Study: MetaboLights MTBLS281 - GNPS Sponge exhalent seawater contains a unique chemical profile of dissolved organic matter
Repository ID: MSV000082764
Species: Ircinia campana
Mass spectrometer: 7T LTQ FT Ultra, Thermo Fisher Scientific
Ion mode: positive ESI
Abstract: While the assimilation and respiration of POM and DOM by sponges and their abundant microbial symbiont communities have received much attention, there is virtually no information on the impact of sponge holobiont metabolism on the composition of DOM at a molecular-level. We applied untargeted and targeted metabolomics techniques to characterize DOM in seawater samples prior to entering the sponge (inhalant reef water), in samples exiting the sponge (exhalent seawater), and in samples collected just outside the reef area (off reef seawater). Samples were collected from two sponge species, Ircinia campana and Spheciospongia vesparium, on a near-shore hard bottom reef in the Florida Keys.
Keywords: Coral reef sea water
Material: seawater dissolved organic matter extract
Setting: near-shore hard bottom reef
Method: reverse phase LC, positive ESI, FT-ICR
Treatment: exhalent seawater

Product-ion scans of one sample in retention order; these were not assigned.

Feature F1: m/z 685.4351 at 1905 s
mz <- c(383.366, 407.315, 468.093, 501.339, 516.415, 579.864, 598.645, 631.362, 639.430, 640.324, 643.157, 666.521, 667.348, 668.405)
intensity <- c(155, 181, 214, 135, 150, 147, 162, 131, 163, 126, 119, 174, 999, 128)

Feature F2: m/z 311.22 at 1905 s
mz <- c(222.168, 224.164, 242.248, 252.118, 253.194, 266.231, 267.134, 268.199, 269.109, 270.280, 283.216, 284.113, 293.118, 294.166)
intensity <- c(178, 146, 143, 196, 152, 214, 142, 135, 239, 195, 512, 223, 999, 490)

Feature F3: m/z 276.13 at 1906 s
mz <- c(192.166, 202.201, 204.129, 216.117, 218.064, 230.262, 231.234, 232.093, 233.067, 234.186, 248.132, 257.095, 258.143, 259.106)
intensity <- c(134, 101, 84, 144, 102, 253, 89, 152, 163, 123, 204, 145, 999, 173)

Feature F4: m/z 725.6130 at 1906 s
mz <- c(376.340, 431.166, 432.208, 445.219, 448.255, 472.333, 526.313, 539.344, 566.091, 589.943, 666.290, 680.671, 682.126, 708.194)
intensity <- c(124, 506, 999, 206, 109, 136, 146, 181, 121, 260, 168, 116, 159, 365)

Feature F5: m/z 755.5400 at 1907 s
mz <- c(329.085, 393.297, 478.294, 552.289, 572.581, 575.360, 615.104, 630.993, 637.299, 695.440, 696.313, 709.002, 736.680, 737.382)
intensity <- c(81, 82, 66, 98, 83, 77, 64, 70, 74, 173, 999, 88, 92, 109)

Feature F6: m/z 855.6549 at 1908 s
mz <- c(256.159, 334.036, 400.137, 560.435, 580.057, 599.869, 680.613, 719.999, 723.366, 724.254, 728.436, 796.576, 810.297, 838.458)
intensity <- c(418, 476, 545, 462, 385, 460, 871, 999, 454, 883, 646, 409, 415, 398)

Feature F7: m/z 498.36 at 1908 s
mz <- c(353.996, 355.321, 374.085, 397.194, 412.968, 431.035, 437.506, 438.283, 454.290, 455.257, 468.207, 480.266, 481.230, 482.692)
intensity <- c(45, 41, 40, 49, 65, 39, 45, 999, 109, 61, 41, 366, 107, 56)

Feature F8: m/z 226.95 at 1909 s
mz <- c(90.984, 158.821, 165.910, 168.085, 170.072, 182.132, 184.046, 198.145, 198.966, 208.211, 209.069, 210.136, 211.077, 212.026)
intensity <- c(102, 999, 28, 25, 24, 31, 36, 59, 67, 118, 168, 27, 34, 33)

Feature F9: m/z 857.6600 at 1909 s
mz <- c(347.239, 432.275, 599.596, 688.674, 702.286, 720.508, 725.379, 725.937, 755.695, 788.830, 812.943, 814.870, 815.549, 840.391)
intensity <- c(216, 229, 233, 164, 236, 243, 567, 164, 202, 201, 183, 179, 999, 179)

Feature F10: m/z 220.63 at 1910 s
mz <- c(162.104, 163.194, 174.172, 175.104, 177.072, 178.111, 179.019, 191.008, 192.070, 193.127, 202.079, 203.020, 204.043, 205.066)
intensity <- c(176, 182, 150, 168, 242, 443, 261, 158, 204, 148, 853, 999, 846, 181)

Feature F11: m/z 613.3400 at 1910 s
mz <- c(474.073, 485.339, 533.695, 544.138, 545.046, 551.352, 554.392, 563.151, 567.168, 569.260, 570.323, 594.474, 595.300, 596.519)
intensity <- c(332, 298, 200, 202, 454, 212, 309, 574, 410, 999, 393, 214, 542, 369)

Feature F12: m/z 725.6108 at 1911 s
mz <- c(343.153, 431.076, 445.315, 449.350, 602.462, 656.822, 665.295, 679.029, 681.436, 683.317, 689.411, 693.460, 707.290, 708.136)
intensity <- c(109, 999, 97, 77, 77, 135, 94, 203, 211, 117, 138, 87, 243, 143)

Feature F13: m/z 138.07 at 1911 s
mz <- c(68.947, 69.948, 79.947, 92.889, 95.970, 96.923, 108.905, 109.905, 120.093, 120.985, 129.072)
intensity <- c(111, 186, 63, 108, 246, 999, 92, 280, 141, 893, 106)

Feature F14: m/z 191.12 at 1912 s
mz <- c(108.976, 121.085, 124.150, 147.044, 147.989, 149.125, 149.948, 162.036, 162.990, 163.816, 173.013, 174.105, 176.146, 182.112)
intensity <- c(269, 141, 98, 117, 314, 559, 782, 142, 999, 124, 539, 862, 204, 193)

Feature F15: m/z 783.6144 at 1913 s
mz <- c(368.194, 373.132, 430.241, 433.112, 519.250, 548.673, 647.223, 653.593, 664.373, 668.254, 726.234, 728.328, 739.437, 765.470)
intensity <- c(134, 137, 155, 120, 337, 137, 141, 135, 129, 181, 252, 225, 155, 999)

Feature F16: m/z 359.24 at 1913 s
mz <- c(272.191, 288.079, 301.175, 302.053, 311.001, 313.126, 314.078, 315.088, 316.143, 328.066, 331.162, 340.218, 341.210, 342.096)
intensity <- c(151, 185, 186, 151, 149, 144, 420, 233, 201, 177, 313, 360, 999, 764)

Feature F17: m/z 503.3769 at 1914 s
mz <- c(192.937, 281.197, 404.221, 415.231, 430.061, 434.952, 441.360, 459.160, 460.265, 461.172, 462.125, 485.253, 486.247, 487.210)
intensity <- c(297, 118, 113, 119, 150, 114, 181, 391, 131, 212, 135, 683, 609, 999)

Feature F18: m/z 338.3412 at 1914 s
mz <- c(135.170, 163.158, 177.019, 212.236, 226.105, 240.177, 254.225, 268.290, 279.191, 282.193, 294.159, 303.299, 320.134, 321.229)
intensity <- c(57, 48, 48, 66, 62, 74, 92, 63, 50, 70, 64, 599, 153, 999)

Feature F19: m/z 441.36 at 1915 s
mz <- c(255.288, 372.920, 382.132, 383.131, 395.279, 397.184, 398.080, 405.222, 406.213, 409.174, 411.207, 413.975, 423.160, 424.250)
intensity <- c(174, 210, 181, 163, 166, 460, 492, 268, 270, 294, 195, 204, 764, 999)

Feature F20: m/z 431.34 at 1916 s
mz <- c(226.905, 295.019, 312.761, 362.672, 369.307, 371.164, 372.204, 387.222, 388.125, 395.227, 404.174, 412.693, 413.269, 414.220)
intensity <- c(178, 95, 166, 813, 80, 158, 131, 231, 122, 97, 83, 95, 999, 357)

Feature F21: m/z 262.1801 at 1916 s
mz <- c(188.132, 192.126, 202.073, 203.136, 204.041, 216.262, 218.117, 219.141, 220.183, 229.991, 234.141, 244.150, 245.221, 247.230)
intensity <- c(97, 76, 117, 69, 69, 181, 182, 100, 86, 72, 157, 999, 259, 134)

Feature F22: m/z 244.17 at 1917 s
mz <- c(107.875, 128.025, 175.058, 175.987, 184.836, 186.003, 198.104, 201.082, 202.062, 203.148, 216.063, 226.044, 227.120, 229.128)
intensity <- c(291, 116, 163, 270, 126, 197, 202, 126, 445, 197, 555, 999, 355, 189)

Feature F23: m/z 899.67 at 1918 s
mz <- c(475.396, 507.281, 589.057, 630.279, 699.269, 716.070, 754.662, 755.165, 814.921, 823.801, 854.770, 855.558, 871.428, 881.498)
intensity <- c(622, 442, 502, 395, 519, 587, 524, 372, 781, 428, 702, 422, 999, 755)

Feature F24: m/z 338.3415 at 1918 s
mz <- c(198.217, 226.068, 280.288, 294.157, 295.258, 296.198, 297.101, 303.269, 304.263, 311.064, 312.217, 321.178, 322.195, 324.275)
intensity <- c(112, 96, 132, 122, 191, 178, 133, 309, 594, 158, 121, 999, 988, 128)

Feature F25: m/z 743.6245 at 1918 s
mz <- c(256.149, 411.151, 445.113, 501.403, 564.621, 589.249, 600.190, 660.034, 675.851, 676.473, 677.206, 726.518, 727.305, 728.219)
intensity <- c(295, 225, 242, 224, 247, 350, 307, 394, 306, 226, 601, 955, 999, 289)

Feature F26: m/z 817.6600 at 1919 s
mz <- c(396.174, 423.231, 491.347, 527.292, 537.313, 546.572, 568.168, 619.161, 643.516, 670.515, 701.460, 757.154, 759.704, 775.251)
intensity <- c(344, 314, 736, 657, 427, 471, 361, 371, 308, 284, 463, 570, 999, 853)

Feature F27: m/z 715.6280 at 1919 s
mz <- c(365.213, 391.239, 455.026, 516.532, 539.148, 578.813, 627.128, 647.217, 648.134, 653.148, 657.409, 671.415, 687.207, 697.333)
intensity <- c(214, 267, 233, 351, 339, 321, 386, 241, 232, 245, 281, 999, 534, 282)

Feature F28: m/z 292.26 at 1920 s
mz <- c(219.129, 222.096, 230.115, 231.932, 233.084, 236.030, 246.223, 247.164, 250.054, 251.052, 264.012, 265.150, 274.224, 275.044)
intensity <- c(999, 31, 34, 31, 32, 26, 35, 32, 36, 37, 47, 37, 190, 123)

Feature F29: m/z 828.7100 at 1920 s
mz <- c(404.078, 437.192, 457.330, 474.119, 549.277, 571.364, 572.443, 692.568, 725.019, 760.112, 781.792, 800.588, 801.150, 811.381)
intensity <- c(236, 249, 437, 382, 322, 378, 999, 243, 261, 518, 362, 228, 291, 320)

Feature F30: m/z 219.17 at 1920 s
mz <- c(157.107, 160.117, 161.035, 162.074, 174.009, 175.023, 176.040, 177.014, 178.018, 191.129, 201.091, 202.103, 203.067, 204.084)
intensity <- c(23, 30, 60, 26, 34, 38, 40, 90, 86, 64, 130, 92, 999, 42)
